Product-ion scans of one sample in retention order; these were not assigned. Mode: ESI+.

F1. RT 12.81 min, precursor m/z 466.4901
Product m/z = 150.060,176.933,205.198,211.099,213.055,214.219,242.242,243.119,249.177,312.324,329.169,337.167,393.229,463.298,464.303,464.508,464.972,466.495
intensity = 7,7,6,6,6,7,9,6,6,7,6,6,6,19,15,6,7,100

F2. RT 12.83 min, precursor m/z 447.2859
Product m/z = 108.948,158.961,219.136,243.955,275.128,297.115,319.189,333.157,359.257,366.244,377.271,388.285,390.303,431.334,445.274,445.322,445.368,447.289
intensity = 10,13,14,9,10,11,14,14,13,11,9,11,10,10,26,22,30,100

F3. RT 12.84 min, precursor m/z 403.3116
Product m/z = 91.927,95.085,121.098,128.112,165.090,194.127,195.099,203.106,203.142,232.143,313.233,331.203,337.206,344.230,345.192,357.163,401.258,401.295
intensity = 47,57,48,49,47,54,48,57,50,49,47,50,54,57,63,50,74,100

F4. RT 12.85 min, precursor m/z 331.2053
Product m/z = 114.091,121.099,128.958,137.095,160.827,175.106,197.132,197.876,198.801,210.254,232.195,241.139,265.103,268.253,271.159,273.142,273.168,274.146
intensity = 89,67,71,75,71,78,84,65,71,100,71,62,60,58,60,80,73,67

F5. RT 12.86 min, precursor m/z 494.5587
Product m/z = 109.030,136.056,152.146,158.962,226.924,226.957,228.107,254.285,265.155,282.253,305.216,315.090,352.101,419.281,489.716,491.385,492.316,494.565
intensity = 7,7,6,12,7,12,6,12,6,6,6,9,7,7,6,8,10,100

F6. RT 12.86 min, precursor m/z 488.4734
Product m/z = 121.108,123.044,158.964,163.079,218.922,224.061,235.153,291.204,293.163,301.164,303.223,362.242,391.324,403.301,419.313,457.315,485.384,486.398
intensity = 42,44,75,74,43,48,52,40,57,42,49,46,42,41,50,46,47,100

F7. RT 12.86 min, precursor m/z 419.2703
Product m/z = 107.091,111.004,123.052,153.053,191.081,205.082,249.119,333.173,341.247,350.124,373.680,403.241,417.191,417.207,417.216,417.257,417.289,419.272
intensity = 30,25,27,32,25,25,27,36,31,26,26,33,27,39,32,33,37,100

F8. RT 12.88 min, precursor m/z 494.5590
Product m/z = 155.104,158.964,175.128,213.173,223.097,226.247,226.951,249.119,275.780,330.805,357.145,447.347,473.832,491.327,491.440,492.273,492.551,494.564
intensity = 8,16,7,7,8,12,22,7,7,7,11,10,8,18,7,15,9,100

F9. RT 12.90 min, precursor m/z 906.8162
Product m/z = 122.091,157.091,226.856,226.958,227.952,243.939,294.939,309.187,362.927,397.185,403.321,430.919,498.901,499.945,522.600,566.894,583.895,634.874
intensity = 20,21,22,62,19,21,26,19,65,44,19,100,95,24,26,31,22,20

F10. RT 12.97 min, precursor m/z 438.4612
Product m/z = 124.115,163.134,186.188,187.189,200.198,214.223,225.113,231.852,242.246,249.178,251.077,282.124,317.091,366.324,404.239,435.267,436.306,438.466
intensity = 9,8,31,20,11,9,9,8,7,8,8,8,8,10,8,8,8,100

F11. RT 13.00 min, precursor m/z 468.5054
Product m/z = 123.042,135.079,155.068,184.986,187.142,244.258,247.992,249.109,254.284,268.298,286.039,296.330,402.253,409.313,450.503,466.498,466.535,468.511
intensity = 11,11,11,11,11,16,11,12,24,22,11,11,11,11,23,18,19,100

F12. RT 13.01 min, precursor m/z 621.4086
Product m/z = 114.088,123.039,217.084,226.948,294.167,307.193,331.282,348.980,373.298,443.963,508.486,508.545,510.543,541.463,590.386,619.303,619.390,619.542
intensity = 44,41,40,98,38,49,37,40,43,39,40,100,62,40,40,48,66,42

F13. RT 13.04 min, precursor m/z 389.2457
Product m/z = 106.957,123.116,136.114,177.091,178.990,192.137,196.114,215.130,236.027,245.109,251.084,253.141,323.151,332.241,333.189,371.227,387.194,387.237
intensity = 52,45,53,44,47,51,60,44,62,51,49,49,64,52,54,58,94,100

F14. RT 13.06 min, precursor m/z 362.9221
Product m/z = 107.055,114.088,123.046,158.905,158.965,160.987,166.085,226.955,227.961,256.752,266.140,276.244,277.180,301.145,315.240,360.258,361.225,361.274
intensity = 6,6,10,7,100,7,6,31,7,8,6,7,7,8,7,12,49,41

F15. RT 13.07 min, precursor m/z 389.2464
Product m/z = 103.961,121.065,125.025,134.026,149.019,162.103,179.003,271.150,273.170,330.174,331.187,333.199,337.414,341.190,372.187,387.189,387.241,389.250
intensity = 10,9,9,9,9,11,14,9,8,9,14,9,10,9,11,17,27,100

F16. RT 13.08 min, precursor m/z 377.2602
Product m/z = 90.978,147.088,174.019,175.031,207.055,262.164,265.867,270.145,277.142,287.080,305.211,317.210,319.197,359.261,361.226,375.202,375.248,375.304
intensity = 39,22,24,23,25,22,22,21,23,27,27,42,30,34,24,24,100,34

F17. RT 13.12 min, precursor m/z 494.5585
Product m/z = 158.966,221.124,223.091,226.951,269.238,291.231,307.145,352.104,357.078,359.153,362.098,379.128,416.444,427.130,492.294,492.367,492.813,494.565
intensity = 22,9,8,97,9,9,8,8,10,8,8,8,8,8,13,11,8,100

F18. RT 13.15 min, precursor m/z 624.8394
Product m/z = 132.987,153.124,158.962,216.922,218.918,226.951,228.964,256.951,270.984,284.909,290.073,299.690,352.897,430.910,439.161,534.556,621.417,622.333
intensity = 10,10,21,65,33,100,11,10,10,13,10,12,19,12,12,10,34,10

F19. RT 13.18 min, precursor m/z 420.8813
Product m/z = 123.040,162.127,216.924,218.920,220.186,226.954,242.116,250.112,251.095,287.125,331.268,332.965,335.137,350.280,355.083,418.243,419.196,419.277
intensity = 19,15,26,22,17,28,17,16,18,16,18,17,16,15,15,19,21,100

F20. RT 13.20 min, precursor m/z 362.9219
Product m/z = 90.976,134.913,158.965,162.018,164.919,186.009,204.071,226.953,229.844,235.097,241.859,249.106,250.191,263.149,292.887,303.150,361.181,361.228
intensity = 35,25,79,15,22,18,21,100,21,21,20,17,16,16,25,18,24,20

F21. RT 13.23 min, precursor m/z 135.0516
Product m/z = 92.049,92.939,106.067,120.079,121.088,122.080
intensity = 33,38,72,28,100,41

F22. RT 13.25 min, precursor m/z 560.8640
Product m/z = 49.939,174.938,196.079,220.940,223.144,226.947,235.097,263.123,288.920,292.117,300.919,304.176,338.959,352.156,357.905,412.853,483.332,491.284
intensity = 16,12,14,12,19,22,14,18,100,14,12,13,13,14,23,13,16,14

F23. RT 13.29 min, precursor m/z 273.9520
Product m/z = 96.926,112.925,130.057,139.001,140.922,158.926,159.927,170.926,170.962,182.954,186.922,193.917,214.919,232.930,233.927,247.134,248.890,250.934
intensity = 44,43,46,43,78,76,43,100,53,46,84,43,87,58,50,58,44,62

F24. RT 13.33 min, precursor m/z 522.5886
Product m/z = 105.071,111.117,214.928,223.126,235.127,250.950,263.158,293.923,310.891,362.900,381.841,388.858,425.957,427.799,441.496,450.259,472.307,522.590
intensity = 8,8,10,10,8,8,9,9,9,8,8,10,10,11,8,8,8,100

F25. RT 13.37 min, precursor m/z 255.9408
Product m/z = 111.040,130.975,156.910,158.927,165.919,170.931,174.088,183.909,186.930,205.013,210.167,213.914,214.911,220.870,222.968,233.047,241.048,241.924
intensity = 41,32,35,100,37,37,32,35,36,33,39,33,36,48,44,32,32,36

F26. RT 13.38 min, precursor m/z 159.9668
Product m/z = 46.943,89.034,98.901,106.992,113.913,116.064,131.075,134.943,138.062,140.948,141.003,141.033,146.077,149.919
intensity = 41,48,29,100,49,31,41,41,5,34,37,41,41,9

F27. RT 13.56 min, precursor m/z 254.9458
Product m/z = 93.979,101.954,141.957,145.062,149.906,167.917,169.926,177.918,181.912,183.912,198.927,199.934,209.948,216.928,219.942,234.947,236.960,241.062
intensity = 39,51,37,43,44,100,51,52,46,47,41,43,52,42,58,77,41,60

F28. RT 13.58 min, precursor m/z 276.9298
Product m/z = 115.964,152.947,154.030,174.893,183.911,185.971,195.053,195.913,203.936,211.066,213.922,217.924,225.885,231.933,232.921,234.951,252.963,257.958
intensity = 65,28,38,46,70,31,31,100,28,37,64,33,37,35,28,55,31,33

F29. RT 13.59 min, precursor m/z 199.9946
Product m/z = 107.004,116.933,118.047,120.928,120.952,122.949,130.939,137.905,138.949,138.964,139.013,140.961,155.967,156.960,158.972,174.978,194.991,195.074
intensity = 23,23,23,27,23,49,25,25,35,46,26,35,23,29,38,100,43,26

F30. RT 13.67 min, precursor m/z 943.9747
Product m/z = 135.049,149.063,213.952,251.171,266.222,277.193,444.061,526.723,599.734,748.627,749.885,770.126,796.687,800.546,808.693,854.636,865.645,943.986
intensity = 100,49,52,29,40,26,42,16,49,22,25,30,35,26,24,40,53,95

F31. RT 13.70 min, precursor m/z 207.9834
Product m/z = 98.959,113.968,116.972,117.070,120.955,128.925,130.021,130.951,136.911,138.965,139.008,149.102,154.980,162.906,168.964,171.979,172.891,174.987
intensity = 28,38,33,39,29,32,46,30,39,100,30,28,28,29,33,29,32,33

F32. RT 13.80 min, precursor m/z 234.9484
Product m/z = 69.996,103.961,113.968,134.939,136.924,143.949,152.954,154.935,159.080,165.902,175.913,175.966,185.014,188.023,192.001,194.959,219.891,222.942
intensity = 49,58,54,54,100,45,51,79,47,46,54,55,57,48,60,52,47,54

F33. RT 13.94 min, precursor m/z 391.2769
Product m/z = 135.117,149.026,235.049,253.848,271.864,272.863,274.875,277.173,283.901,291.887,313.869,313.971,322.832,348.350,348.830,349.894,374.882,377.043
intensity = 31,100,18,32,29,34,32,21,45,22,42,31,40,40,31,44,31,33

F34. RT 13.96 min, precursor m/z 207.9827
Product m/z = 102.971,104.957,115.963,117.972,120.952,134.960,138.973,166.952,174.991,176.891,176.963,184.963
intensity = 37,100,39,27,32,57,67,35,34,56,46,36

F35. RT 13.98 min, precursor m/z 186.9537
Product m/z = 96.941,98.962,99.981,100.041,100.957,104.959,105.944,116.925,116.953,118.966,120.951,124.977,126.965,127.089,128.963,137.046,174.985,180.908
intensity = 59,83,56,43,98,39,48,44,43,57,100,49,46,43,40,50,51,49

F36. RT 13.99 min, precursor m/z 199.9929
Product m/z = 97.969,106.994,108.938,116.984,120.950,124.953,125.009,133.976,138.954,139.962,140.955,150.955,156.962,156.975,164.970,174.975,176.976,188.922
intensity = 34,41,30,34,41,29,43,30,100,26,33,27,38,53,32,47,28,30

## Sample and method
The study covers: Acropora, Porites
MS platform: maXis
Method: maXis qTOF positive mode
Transect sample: C
Extract: 70% methanol
Material: coral or algae tissue disc
Setting: Flint island
Project: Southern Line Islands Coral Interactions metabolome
